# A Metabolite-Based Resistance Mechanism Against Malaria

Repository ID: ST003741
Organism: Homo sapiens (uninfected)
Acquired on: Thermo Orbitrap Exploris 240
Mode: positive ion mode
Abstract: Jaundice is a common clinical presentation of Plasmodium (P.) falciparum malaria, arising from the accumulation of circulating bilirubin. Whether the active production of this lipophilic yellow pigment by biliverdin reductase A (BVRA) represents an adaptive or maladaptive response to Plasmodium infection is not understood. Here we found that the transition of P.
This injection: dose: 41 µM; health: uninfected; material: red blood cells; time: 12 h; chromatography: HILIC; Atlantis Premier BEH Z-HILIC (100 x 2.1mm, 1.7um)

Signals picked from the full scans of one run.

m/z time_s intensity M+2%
88.0755 74 3.2e5 -
75.0996 74 2.4e5 -
115.1228 74 1.7e5 -
194.1173 74 1.3e5 -
74.0974 74 7.7e4 -
123.0551 76 6.3e5 -
375.3212 76 2.6e5 -
139.1228 76 1.7e5 -
360.3620 79 9.5e4 -
520.3318 79 7.3e4 -
708.5103 80 3.7e5 15
310.2219 80 9.4e4 -
352.2324 80 8.3e4 -
343.3314 80 8.0e4 -
476.3059 81 1.1e5 -
74.0975 81 1.1e5 -
228.2682 81 1.0e5 -
388.2536 82 2.2e5 -
432.2797 82 1.4e5 -
198.0758 82 1.4e5 -
253.2635 82 1.2e5 -
146.9801 82 8.2e4 -
326.3776 82 5.5e4 -
564.3579 82 5.4e4 -
428.3727 83 6.6e5 -
344.2274 83 3.5e5 12
283.1748 83 2.5e5 -
212.0914 83 2.5e5 -
393.1651 83 2.0e5 -
328.2325 83 1.8e5 -
144.9819 83 1.7e5 -
322.2583 83 5.5e4 -
386.3259 84 5.6e5 -
398.3259 84 5.1e5 -
318.2998 84 4.4e5 -
170.1173 84 4.1e5 -
414.3571 84 3.7e5 -
370.2947 84 3.2e5 -
167.1540 84 2.9e5 -
188.1278 84 2.5e5 -
315.1335 84 2.0e5 -
422.3257 84 1.6e5 -
654.1318 84 1.5e5 -
210.1097 84 1.4e5 -
347.1597 84 1.3e5 -
412.3416 84 1.3e5 -
333.1441 84 1.0e5 -
448.3416 84 8.9e4 -
356.2789 84 8.7e4 -
214.2526 84 7.7e4 -
358.2946 84 7.5e4 -
296.2063 84 6.7e4 -
450.3572 84 5.9e4 -
233.1857 84 5.8e4 -
272.2581 84 5.7e4 -
391.1494 85 1.9e5 -
261.1304 85 1.4e5 -
277.1043 85 1.3e5 -
619.1627 85 8.0e4 -
230.2475 85 6.9e4 -
328.2131 85 6.7e4 -
68.4643 86 4.6e5 -
68.5757 86 1.3e5 -
182.1900 86 9.6e4 -
212.1489 87 5.7e5 -
233.0782 87 4.4e5 -
217.1043 87 4.2e5 -
284.1870 87 3.9e5 -
133.0857 87 1.5e5 -
89.0595 87 1.3e5 -
177.1118 87 1.3e5 -
283.1905 87 9.3e4 -
277.0851 87 5.2e4 -
114.0660 88 3.0e5 -
697.2107 88 1.9e5 33
690.1085 88 1.3e5 -
288.2165 89 1.6e5 -
661.2335 90 2.2e5 -
287.0804 90 2.0e5 -
77.1326 90 1.7e5 -
61.0105 90 1.4e5 -
652.1482 90 1.1e5 -
779.1325 90 8.3e4 -
698.0898 90 7.7e4 -
262.2374 90 7.3e4 -
705.2427 90 7.3e4 -
154.0446 90 6.9e4 -
692.1057 90 6.6e4 -
735.2696 90 6.4e4 -
187.1260 90 6.2e4 -
246.2423 90 6.1e4 -
114.0548 90 5.8e4 -
386.2896 90 5.4e4 -
700.1369 91 6.0e5 11
186.2213 91 5.0e5 -
76.0392 91 3.1e5 -
669.1785 91 2.4e5 27
363.1181 91 2.0e5 -
341.2429 91 1.1e5 -
68.2427 91 8.3e4 -
